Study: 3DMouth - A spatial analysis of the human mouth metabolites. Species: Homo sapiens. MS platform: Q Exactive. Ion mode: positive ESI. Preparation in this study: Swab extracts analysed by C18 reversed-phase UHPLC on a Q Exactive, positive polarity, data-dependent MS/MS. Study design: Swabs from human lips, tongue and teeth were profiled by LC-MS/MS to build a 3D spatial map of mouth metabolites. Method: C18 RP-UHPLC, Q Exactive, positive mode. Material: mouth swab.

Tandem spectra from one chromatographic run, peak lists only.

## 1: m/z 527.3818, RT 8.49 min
89.060 = 0.032
103.076 = 0.112
147.047 = 0.026
147.102 = 0.019
383.303 = 0.189
384.306 = 0.062
427.293 = 0.858
428.296 = 0.272
429.301 = 0.025
527.382 = 1.000

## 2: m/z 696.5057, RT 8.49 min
103.076 = 0.606
123.092 = 1.000
149.071 = 0.165
167.081 = 0.299
309.278 = 0.153
315.145 = 0.194
387.337 = 0.409
413.316 = 0.169
535.400 = 0.172
579.390 = 0.205

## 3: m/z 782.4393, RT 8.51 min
89.060 = 0.098
91.058 = 0.053
103.076 = 1.000
133.086 = 0.053
147.047 = 0.109
147.101 = 0.231
225.043 = 0.277
226.043 = 0.052
237.079 = 0.067
309.278 = 0.054

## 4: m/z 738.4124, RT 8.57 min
89.060 = 0.080
91.058 = 0.057
103.076 = 1.000
104.079 = 0.052
147.047 = 0.129
147.101 = 0.227
225.043 = 0.271
226.043 = 0.054
237.079 = 0.089
738.411 = 0.047

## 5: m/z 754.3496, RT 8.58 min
89.060 = 0.107
91.058 = 0.459
103.076 = 0.470
147.101 = 0.134
285.009 = 0.507
286.010 = 0.119
355.069 = 1.000
356.070 = 0.373
357.068 = 0.125
373.080 = 0.144

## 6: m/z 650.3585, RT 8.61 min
89.060 = 0.061
103.076 = 1.000
104.079 = 0.050
147.101 = 0.247
207.087 = 0.069
225.043 = 0.176
237.079 = 0.134
255.090 = 0.050
281.247 = 0.057
309.278 = 0.066

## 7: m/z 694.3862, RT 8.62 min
89.060 = 0.062
103.076 = 1.000
104.079 = 0.054
147.047 = 0.102
147.101 = 0.259
207.087 = 0.046
225.043 = 0.226
226.043 = 0.044
237.079 = 0.121
255.089 = 0.048

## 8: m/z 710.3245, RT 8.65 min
91.058 = 0.494
103.076 = 0.622
147.101 = 0.161
285.009 = 0.521
309.278 = 0.879
310.282 = 0.216
355.069 = 1.000
356.070 = 0.387
357.067 = 0.150
373.080 = 0.137

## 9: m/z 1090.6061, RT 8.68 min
89.060 = 0.047
103.076 = 1.000
104.079 = 0.048
147.047 = 0.064
147.101 = 0.241
155.070 = 0.076
181.071 = 0.059
207.086 = 0.053
237.079 = 0.070
299.061 = 0.102

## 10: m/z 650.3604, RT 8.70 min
89.060 = 0.074
91.058 = 0.067
103.076 = 1.000
104.079 = 0.050
147.101 = 0.238
207.087 = 0.067
225.043 = 0.192
237.079 = 0.128
281.247 = 0.106
309.278 = 0.154

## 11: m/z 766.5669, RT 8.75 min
87.045 = 0.040
89.060 = 0.103
95.016 = 0.033
103.076 = 1.000
104.079 = 0.050
117.091 = 0.052
133.086 = 0.064
147.047 = 0.034
147.101 = 0.300
309.278 = 0.033

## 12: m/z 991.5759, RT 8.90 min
89.060 = 0.126
95.016 = 0.059
103.076 = 1.000
104.079 = 0.063
133.086 = 0.064
147.047 = 0.085
147.101 = 0.199
155.070 = 0.166
270.320 = 0.097
991.585 = 0.517

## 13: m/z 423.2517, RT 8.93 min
158.995 = 0.332
173.011 = 0.541
174.990 = 0.764
177.008 = 0.500
189.006 = 0.843
203.021 = 0.293
341.198 = 0.332
359.209 = 1.000
361.204 = 0.314
377.220 = 0.618

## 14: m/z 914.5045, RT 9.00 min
89.060 = 0.084
95.016 = 0.052
103.076 = 1.000
104.079 = 0.052
133.086 = 0.050
147.047 = 0.068
147.101 = 0.203
270.315 = 0.065
299.061 = 0.102
309.278 = 0.055

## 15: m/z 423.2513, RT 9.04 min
116.972 = 0.335
158.995 = 0.312
173.011 = 0.541
174.990 = 0.850
177.008 = 0.476
189.006 = 0.935
203.021 = 0.323
341.198 = 0.331
359.209 = 1.000
377.220 = 0.595

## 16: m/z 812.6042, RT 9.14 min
87.044 = 0.040
89.060 = 0.106
95.016 = 0.027
103.076 = 1.000
104.079 = 0.058
117.091 = 0.061
133.086 = 0.063
147.047 = 0.029
147.101 = 0.287
225.042 = 0.024

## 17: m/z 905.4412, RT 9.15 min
87.045 = 0.050
89.060 = 0.123
95.016 = 0.067
103.076 = 1.000
104.079 = 0.067
133.086 = 0.075
147.047 = 0.067
147.101 = 0.198
270.315 = 0.126
905.440 = 0.979

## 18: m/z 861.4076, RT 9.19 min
89.060 = 0.117
95.016 = 0.049
103.076 = 0.797
104.079 = 0.055
133.086 = 0.053
147.047 = 0.064
147.101 = 0.155
225.043 = 0.041
579.335 = 0.053
861.414 = 1.000

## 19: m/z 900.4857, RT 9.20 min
89.060 = 0.109
103.076 = 1.000
104.079 = 0.053
133.086 = 0.054
147.047 = 0.094
147.101 = 0.243
149.045 = 0.052
167.055 = 0.162
225.043 = 0.054
299.061 = 0.186

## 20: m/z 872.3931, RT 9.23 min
89.060 = 0.146
91.058 = 0.393
103.076 = 0.887
147.101 = 0.195
167.055 = 0.234
359.028 = 1.000
360.028 = 0.323
361.026 = 0.104
429.088 = 0.467
430.089 = 0.212

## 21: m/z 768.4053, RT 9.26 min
89.060 = 0.047
103.076 = 1.000
104.079 = 0.050
147.047 = 0.091
147.101 = 0.252
167.055 = 0.131
225.043 = 0.053
237.079 = 0.072
299.061 = 0.143
311.097 = 0.054

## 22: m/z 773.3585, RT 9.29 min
89.060 = 0.094
91.058 = 0.038
95.016 = 0.068
103.076 = 0.762
104.079 = 0.054
133.086 = 0.053
147.047 = 0.058
147.101 = 0.144
491.282 = 0.059
773.361 = 1.000

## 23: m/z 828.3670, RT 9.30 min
89.060 = 0.146
91.058 = 0.385
103.076 = 0.934
147.101 = 0.239
167.055 = 0.201
359.028 = 1.000
360.028 = 0.316
361.026 = 0.097
429.088 = 0.521
430.089 = 0.208

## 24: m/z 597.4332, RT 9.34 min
89.060 = 0.026
103.076 = 0.147
147.101 = 0.032
255.231 = 0.044
281.247 = 0.024
309.278 = 0.050
315.177 = 1.000
316.181 = 0.175
597.433 = 0.153

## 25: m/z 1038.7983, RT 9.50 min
81.070 = 0.037
89.060 = 0.043
95.086 = 0.041
103.076 = 0.186
255.231 = 1.000
256.235 = 0.166
281.247 = 0.048
283.263 = 0.068
309.278 = 0.685
310.282 = 0.150

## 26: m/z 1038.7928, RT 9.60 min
89.060 = 0.060
95.086 = 0.039
103.076 = 0.229
147.101 = 0.047
255.231 = 1.000
256.235 = 0.168
281.247 = 0.051
283.263 = 0.072
309.278 = 0.675
310.282 = 0.137

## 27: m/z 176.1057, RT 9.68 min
82.053 = 0.380
93.045 = 0.089
94.053 = 0.155
95.061 = 0.255
108.068 = 0.105
134.071 = 0.547
135.079 = 1.000
136.086 = 0.118
161.082 = 0.099
176.106 = 0.689

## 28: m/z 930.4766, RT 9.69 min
89.060 = 0.080
91.058 = 0.055
95.016 = 0.045
103.076 = 1.000
104.079 = 0.044
147.047 = 0.106
147.102 = 0.233
167.055 = 0.077
239.095 = 0.164
299.061 = 0.108

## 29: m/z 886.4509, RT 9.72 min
89.060 = 0.066
91.058 = 0.048
103.076 = 1.000
104.079 = 0.049
147.047 = 0.114
147.102 = 0.207
167.055 = 0.065
237.079 = 0.048
239.095 = 0.146
299.061 = 0.103

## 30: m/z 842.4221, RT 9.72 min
89.060 = 0.066
91.058 = 0.053
103.076 = 1.000
104.079 = 0.049
147.047 = 0.101
147.101 = 0.250
167.055 = 0.063
237.079 = 0.057
239.095 = 0.122
299.061 = 0.097

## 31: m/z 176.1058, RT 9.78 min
82.053 = 0.396
94.053 = 0.139
95.061 = 0.242
108.068 = 0.097
134.071 = 0.509
135.079 = 1.000
136.085 = 0.103
153.089 = 0.083
161.082 = 0.101
176.106 = 0.722

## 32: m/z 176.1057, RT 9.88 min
82.053 = 0.347
93.045 = 0.080
94.053 = 0.155
95.061 = 0.219
108.068 = 0.090
134.071 = 0.543
135.079 = 1.000
136.085 = 0.102
161.082 = 0.076
176.106 = 0.599

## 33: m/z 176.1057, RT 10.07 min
82.053 = 0.339
93.045 = 0.085
94.053 = 0.168
95.061 = 0.219
108.068 = 0.102
134.071 = 0.575
135.079 = 1.000
136.085 = 0.097
161.082 = 0.092
176.106 = 0.615

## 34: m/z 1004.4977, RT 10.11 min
89.060 = 0.102
91.058 = 0.058
103.076 = 1.000
133.086 = 0.060
147.047 = 0.070
147.101 = 0.241
225.042 = 0.075
239.094 = 0.122
309.278 = 0.111
310.282 = 0.079

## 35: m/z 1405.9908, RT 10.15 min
89.061 = 0.051
103.076 = 0.889
104.080 = 0.051
147.102 = 0.133
237.082 = 0.048
309.284 = 0.189
310.286 = 0.072
320.775 = 0.048
1123.751 = 0.065
1405.984 = 1.000

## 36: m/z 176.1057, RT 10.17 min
82.053 = 0.451
93.045 = 0.087
94.053 = 0.151
95.061 = 0.265
108.069 = 0.110
134.071 = 0.524
135.079 = 1.000
136.085 = 0.107
161.082 = 0.111
176.106 = 0.732

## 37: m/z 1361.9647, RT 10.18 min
89.061 = 0.086
103.076 = 0.591
147.102 = 0.127
227.202 = 0.102
255.234 = 0.126
281.249 = 0.090
283.264 = 0.048
309.279 = 0.192
310.284 = 0.134
1361.963 = 1.000

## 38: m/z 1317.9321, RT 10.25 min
89.061 = 0.046
103.076 = 0.313
147.103 = 0.059
227.199 = 0.094
255.232 = 0.079
281.249 = 0.055
309.278 = 0.173
310.281 = 0.085
1035.683 = 0.039
1317.934 = 1.000

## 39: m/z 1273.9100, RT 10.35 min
89.060 = 0.031
103.076 = 0.208
147.102 = 0.042
227.202 = 0.014
309.279 = 0.100
310.282 = 0.087
311.286 = 0.051
991.658 = 0.035
992.668 = 0.029
1273.908 = 1.000

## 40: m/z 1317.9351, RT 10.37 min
87.045 = 0.022
89.061 = 0.036
103.076 = 0.553
147.103 = 0.132
309.277 = 0.150
310.285 = 0.095
624.225 = 0.022
640.358 = 0.024
1035.683 = 0.040
1317.934 = 1.000

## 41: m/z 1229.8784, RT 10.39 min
89.061 = 0.035
103.076 = 0.284
147.101 = 0.059
227.202 = 0.013
255.233 = 0.012
309.279 = 0.074
310.283 = 0.070
311.283 = 0.044
947.624 = 0.044
1229.884 = 1.000

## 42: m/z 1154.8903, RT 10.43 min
81.070 = 0.032
89.060 = 0.041
95.086 = 0.037
103.076 = 0.088
281.247 = 0.031
283.263 = 1.000
284.266 = 0.179
309.278 = 0.699
310.282 = 0.147
311.291 = 0.029

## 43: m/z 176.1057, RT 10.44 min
82.053 = 0.379
93.045 = 0.086
94.053 = 0.166
95.061 = 0.243
108.069 = 0.111
134.071 = 0.565
135.079 = 1.000
136.086 = 0.118
161.082 = 0.102
176.106 = 0.675

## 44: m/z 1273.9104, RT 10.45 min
89.061 = 0.045
103.076 = 0.323
133.087 = 0.021
147.102 = 0.073
225.044 = 0.014
309.277 = 0.089
310.283 = 0.100
311.287 = 0.040
991.657 = 0.044
1273.910 = 1.000

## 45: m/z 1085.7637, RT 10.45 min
89.060 = 0.066
103.076 = 0.530
133.088 = 0.045
147.103 = 0.113
255.232 = 0.157
269.248 = 0.075
283.263 = 0.196
284.267 = 0.066
311.294 = 0.068
1085.768 = 1.000

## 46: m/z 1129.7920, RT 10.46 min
89.060 = 0.125
103.076 = 1.000
133.087 = 0.072
147.048 = 0.083
147.101 = 0.186
255.231 = 0.285
269.247 = 0.217
283.263 = 0.166
311.293 = 0.093
1129.795 = 0.992

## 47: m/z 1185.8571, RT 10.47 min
89.060 = 0.032
103.076 = 0.241
147.048 = 0.020
147.101 = 0.048
299.063 = 0.009
309.279 = 0.063
310.281 = 0.057
311.288 = 0.029
903.604 = 0.024
1185.856 = 1.000

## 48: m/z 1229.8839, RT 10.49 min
89.061 = 0.025
103.076 = 0.193
133.087 = 0.012
147.102 = 0.044
309.278 = 0.068
310.282 = 0.067
311.287 = 0.034
947.627 = 0.035
948.631 = 0.025
1229.884 = 1.000

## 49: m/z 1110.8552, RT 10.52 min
81.070 = 0.035
83.086 = 0.035
89.060 = 0.031
95.086 = 0.041
103.076 = 0.078
281.247 = 0.039
283.263 = 1.000
284.266 = 0.195
309.278 = 0.711
310.282 = 0.143

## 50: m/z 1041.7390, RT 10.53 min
89.060 = 0.113
103.076 = 0.735
133.086 = 0.068
147.048 = 0.057
147.103 = 0.139
255.231 = 0.342
269.247 = 0.243
283.263 = 0.209
311.294 = 0.088
1041.742 = 1.000

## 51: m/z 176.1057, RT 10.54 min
82.053 = 0.409
93.045 = 0.082
94.053 = 0.163
95.061 = 0.242
108.068 = 0.099
134.071 = 0.572
135.079 = 1.000
136.086 = 0.121
161.082 = 0.107
176.106 = 0.684

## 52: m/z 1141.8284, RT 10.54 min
103.076 = 0.354
147.049 = 0.022
147.102 = 0.061
225.046 = 0.023
309.279 = 0.050
310.281 = 0.040
311.290 = 0.023
859.571 = 0.043
860.592 = 0.022
1141.830 = 1.000

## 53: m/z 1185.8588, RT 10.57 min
89.061 = 0.016
103.076 = 0.146
147.103 = 0.036
309.279 = 0.056
310.282 = 0.036
311.292 = 0.025
312.292 = 0.008
903.598 = 0.027
904.623 = 0.018
1185.856 = 1.000

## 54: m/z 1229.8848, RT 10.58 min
89.060 = 0.047
95.016 = 0.032
103.076 = 0.404
147.101 = 0.093
283.263 = 0.047
309.278 = 0.101
310.285 = 0.065
311.288 = 0.052
947.623 = 0.065
1229.883 = 1.000

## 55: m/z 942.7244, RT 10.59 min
85.102 = 0.049
87.045 = 0.043
89.060 = 0.066
103.076 = 0.224
121.065 = 0.036
147.101 = 0.050
247.205 = 0.055
291.232 = 0.057
309.278 = 1.000
310.282 = 0.208

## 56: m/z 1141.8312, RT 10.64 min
89.061 = 0.010
103.076 = 0.108
147.101 = 0.017
309.279 = 0.033
310.282 = 0.037
311.285 = 0.021
312.292 = 0.005
859.573 = 0.035
860.603 = 0.012
1141.830 = 1.000

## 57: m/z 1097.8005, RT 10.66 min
89.061 = 0.020
103.076 = 0.208
147.049 = 0.016
147.102 = 0.044
309.279 = 0.029
310.282 = 0.024
311.290 = 0.018
815.549 = 0.042
816.564 = 0.016
1097.804 = 1.000

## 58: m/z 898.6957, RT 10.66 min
85.102 = 0.048
89.060 = 0.060
103.076 = 0.242
133.086 = 0.036
147.102 = 0.051
247.205 = 0.058
291.232 = 0.047
309.278 = 1.000
310.282 = 0.205
898.700 = 0.036

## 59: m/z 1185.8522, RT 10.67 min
103.076 = 0.261
147.103 = 0.045
283.267 = 0.026
297.284 = 0.033
309.278 = 0.060
310.282 = 0.057
311.292 = 0.014
903.607 = 0.051
904.619 = 0.028
1185.857 = 1.000

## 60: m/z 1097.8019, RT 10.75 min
89.061 = 0.013
95.017 = 0.008
103.076 = 0.093
147.102 = 0.021
309.278 = 0.017
310.281 = 0.021
311.291 = 0.011
815.546 = 0.039
816.550 = 0.019
1097.804 = 1.000

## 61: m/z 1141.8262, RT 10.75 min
89.061 = 0.019
103.076 = 0.127
147.103 = 0.019
283.267 = 0.015
309.278 = 0.027
310.282 = 0.026
311.291 = 0.014
859.578 = 0.033
860.592 = 0.017
1141.830 = 1.000

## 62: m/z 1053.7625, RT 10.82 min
90.978 = 0.017
103.076 = 0.240
147.049 = 0.014
147.102 = 0.051
158.966 = 0.016
226.955 = 0.048
270.320 = 0.044
309.282 = 0.015
771.526 = 0.021
1053.778 = 1.000

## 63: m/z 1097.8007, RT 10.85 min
89.061 = 0.045
103.076 = 0.264
147.104 = 0.043
281.247 = 0.014
309.283 = 0.021
310.286 = 0.023
447.351 = 0.016
815.564 = 0.043
816.555 = 0.016
1097.804 = 1.000

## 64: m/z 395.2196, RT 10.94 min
116.972 = 0.668
158.997 = 0.239
173.011 = 0.541
174.992 = 0.794
177.005 = 0.465
189.006 = 0.777
313.172 = 0.303
331.178 = 1.000
333.173 = 0.295
349.188 = 0.724

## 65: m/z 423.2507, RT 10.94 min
116.973 = 0.473
173.011 = 0.416
174.992 = 0.579
177.006 = 0.405
189.005 = 0.700
203.024 = 0.258
341.205 = 0.248
359.209 = 1.000
361.211 = 0.301
377.219 = 0.580

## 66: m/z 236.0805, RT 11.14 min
155.070 = 0.518
163.028 = 0.279
169.933 = 0.245
183.912 = 0.254
201.926 = 0.240
203.938 = 0.224
213.923 = 1.000
214.089 = 0.179
231.933 = 0.211
236.080 = 0.563

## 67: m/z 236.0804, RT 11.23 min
155.072 = 0.239
163.030 = 0.099
169.933 = 0.182
183.912 = 0.224
201.922 = 0.252
203.938 = 0.189
213.922 = 1.000
219.933 = 0.101
231.933 = 0.152
236.080 = 0.282

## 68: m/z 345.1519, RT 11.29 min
91.926 = 0.029
114.093 = 0.030
155.072 = 0.103
173.082 = 0.042
208.886 = 0.036
210.214 = 0.028
221.946 = 0.031
275.138 = 0.028
282.888 = 0.034
345.152 = 1.000

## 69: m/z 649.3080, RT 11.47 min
93.948 = 0.068
112.895 = 0.055
155.070 = 1.000
156.076 = 0.068
173.083 = 0.234
217.110 = 0.291
607.329 = 0.059

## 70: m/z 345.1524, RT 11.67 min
135.960 = 0.026
155.072 = 0.051
162.149 = 0.029
173.084 = 0.036
211.764 = 0.025
266.872 = 0.027
294.872 = 0.050
322.869 = 0.171
345.152 = 1.000

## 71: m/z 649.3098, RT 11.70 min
155.070 = 1.000
173.083 = 0.110
217.110 = 0.255
329.279 = 0.060
401.404 = 0.059

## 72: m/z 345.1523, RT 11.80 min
155.072 = 0.049
173.082 = 0.054
266.873 = 0.032
322.869 = 0.117
345.151 = 1.000

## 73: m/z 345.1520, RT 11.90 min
152.058 = 0.025
155.072 = 0.042
173.083 = 0.043
244.803 = 0.023
322.868 = 0.106
345.152 = 1.000
